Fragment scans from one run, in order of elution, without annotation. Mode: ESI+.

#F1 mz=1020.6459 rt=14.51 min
506.3524	36
531.3909	100
532.1677	38
534.2069	52
636.6057	29
674.1455	30
832.3728	29
849.8451	71
898.9307	31
940.5968	38
963.4524	51
989.6326	38
1001.6361	37
1003.5542	38

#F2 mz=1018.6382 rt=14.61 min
531.2242	87
532.2434	100
567.6172	7
674.7039	6
830.3889	5
833.7032	7
874.6960	9
933.5641	5
1000.5890	18
1001.7291	6

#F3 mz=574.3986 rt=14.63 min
389.2580	69
403.2631	8
431.2381	7
433.1191	10
476.5043	11
481.3277	9
487.2761	81
501.3018	19
511.4045	9
529.4530	100
555.5504	16
556.5378	49
557.4019	11
565.5396	26

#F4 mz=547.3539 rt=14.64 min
133.0859	4
184.0727	100
185.0763	52
186.0773	61
187.0805	9
305.1176	3
316.2623	3
376.1738	5
420.3352	3
432.2328	5

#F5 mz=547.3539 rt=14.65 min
184.0174	36
185.0154	18
186.0551	22
407.2471	9
426.2813	6
487.2486	16
488.2012	14
505.1565	57
514.4482	7
516.3005	10
516.9385	8
527.3882	8
529.3670	100
530.4405	72

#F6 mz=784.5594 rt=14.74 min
300.9380	10
359.2337	16
371.1514	9
443.2219	11
455.3597	10
459.3285	13
557.6277	14
686.6000	14
713.5870	12
714.5417	8
726.5745	9
748.7788	21
757.4584	12
784.5570	100

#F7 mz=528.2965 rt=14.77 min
125.0002	23
160.1378	8
181.1354	9
182.9051	6
378.3765	8
384.1659	10
385.3716	21
387.2771	100
412.4420	15
430.2231	47
431.1754	12
503.3489	12
510.3786	25
511.4700	16

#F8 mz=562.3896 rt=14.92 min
266.1701	24
282.1283	88
350.1156	28
373.2593	28
375.2580	42
386.2134	37
405.2847	27
499.5307	42
506.2230	48
515.4841	39
516.5023	37
543.5567	39
544.4056	62
545.3357	100

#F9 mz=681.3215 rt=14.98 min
195.0318	100
297.1379	14
352.3022	13
461.7246	14
522.4548	20
570.3518	37
604.6948	20
605.7661	33
623.3804	69
637.4946	17
645.8683	32
662.4747	17
663.5978	47
664.5336	48

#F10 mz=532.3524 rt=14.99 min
319.1078	4
375.1704	100
431.2329	82
487.2953	28
532.3533	4

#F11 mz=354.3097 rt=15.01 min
95.0842	4
100.9068	3
103.0750	100
126.8792	4
164.9175	3
208.0553	3
246.3121	3
285.0084	37
337.0756	3

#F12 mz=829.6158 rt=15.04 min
262.1821	11
347.1758	10
395.2524	13
440.2602	13
531.3246	69
532.2681	100
535.2646	13
636.5638	22
642.7518	18
644.6981	11
742.3774	14
793.3765	11
811.6313	34
812.5006	14

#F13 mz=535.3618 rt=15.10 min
376.1740	19
377.1764	44
378.1790	43
432.2358	15
433.2396	60
434.2419	100
489.3020	20
490.3042	96
535.3635	39

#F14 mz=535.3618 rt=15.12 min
433.1918	8
434.2345	13
489.2939	20
490.3194	100

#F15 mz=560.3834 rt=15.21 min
183.9608	36
226.7520	27
264.1673	30
424.3684	22
487.1018	63
497.4246	50
500.7267	47
501.5205	31
502.3751	100
518.4292	21
525.4034	49
542.1719	68
543.2538	72
560.3895	44

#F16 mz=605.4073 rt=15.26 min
151.1487	11
239.0241	11
247.1386	32
294.3110	12
310.3222	12
320.2670	11
321.3337	38
346.2954	24
445.4007	16
550.3353	12
552.4960	11
569.5134	30
587.5845	100
588.6643	14

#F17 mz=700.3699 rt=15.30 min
655.3257	100
656.1205	4
673.8300	3
682.3547	3

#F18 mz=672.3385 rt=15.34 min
245.2758	14
281.2995	9
305.2920	18
432.3239	13
441.3800	14
488.5424	17
497.7261	23
616.4830	16
617.4149	46
629.1704	30
653.4706	16
654.5215	100
655.3430	79
656.1292	12

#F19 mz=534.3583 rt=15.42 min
319.1092	4
320.1116	14
321.1132	11
375.1696	22
376.1740	84
377.1767	100
432.2359	14
433.2398	32
489.3031	5

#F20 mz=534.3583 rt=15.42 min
432.2564	9
433.2547	17
488.3657	18
489.3217	100

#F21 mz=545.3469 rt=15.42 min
104.1067	52
105.1101	18
133.0852	4
184.0726	100
185.0767	29
186.0771	25
261.9901	4
285.8866	5
291.1266	4
346.0289	4
376.1553	5
431.2104	6
528.3333	9
531.1528	4

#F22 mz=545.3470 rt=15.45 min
104.1067	60
105.1100	8
184.0726	100
185.0764	18
527.3304	7
545.3415	10

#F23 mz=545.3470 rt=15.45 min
184.0200	29
185.0200	4
526.3627	100
527.3524	71

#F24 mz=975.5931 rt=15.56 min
263.0318	5
263.9994	3
319.0324	10
320.0662	10
375.1111	52
376.1357	48
377.1665	18
431.1736	42
432.2041	50
433.2094	20
487.2914	64
488.3097	100
489.2837	55

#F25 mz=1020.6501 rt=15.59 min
291.2796	28
531.2598	48
533.2661	70
534.3754	100
542.1271	21
615.3982	24
629.7646	35
664.6388	20
691.4008	22
773.6344	25
835.5341	20
863.2024	26
974.9019	27
985.7529	37

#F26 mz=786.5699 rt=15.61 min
184.0651	15
282.2856	33
299.3302	21
300.3108	30
556.3835	19
596.6033	13
639.1426	14
705.8632	20
723.3986	17
729.6940	19
730.5740	100
754.9806	19
768.6158	79
769.3177	27

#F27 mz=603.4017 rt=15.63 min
265.2294	27
320.1981	10
323.2778	11
475.3515	9
527.3563	21
529.1767	13
534.6863	9
543.3265	11
545.3959	100
547.2071	18
548.0848	13
584.7430	18
585.6802	26
586.4998	13

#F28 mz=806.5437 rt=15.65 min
184.0475	12
320.2836	100
509.3134	11
636.7015	12
680.5669	53
709.8208	21
719.5634	21
721.3898	14
746.7515	16
750.5198	15
756.3258	22
762.1393	18
788.7489	55
790.5623	14

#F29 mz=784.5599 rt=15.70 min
271.1750	8
473.3575	7
487.5367	6
489.4795	9
490.1103	7
503.3590	6
649.4423	7
656.6039	8
697.6547	6
728.5356	50
752.6549	7
766.5625	12
767.4528	9
784.5520	100

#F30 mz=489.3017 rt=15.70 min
210.1092	65
263.0476	4
264.0489	9
265.0507	7
318.2403	4
319.1080	14
320.1115	46
321.1142	42
375.1696	11
376.1740	60
377.1769	100
433.2406	3

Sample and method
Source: Mus musculus
Instrument: LTQ Orbitrap Velos
Study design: Lipidomics of C57BL/6J mouse cortex after infection with wild-type West Nile virus, an E218A mutant, or mock inoculation with PBS. Samples were collected at 1, 2, 4 and 6 days after infection with 5 mice per group.
Treatment: mock (PBS)
Method: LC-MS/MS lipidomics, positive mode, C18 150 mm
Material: brain cortex
Time: 6 days
Strain: C57BL/6J
Extract: MPLEx chloroform/methanol, lipid phase
Title: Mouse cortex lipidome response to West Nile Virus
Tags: omics, lipidomics, WNV
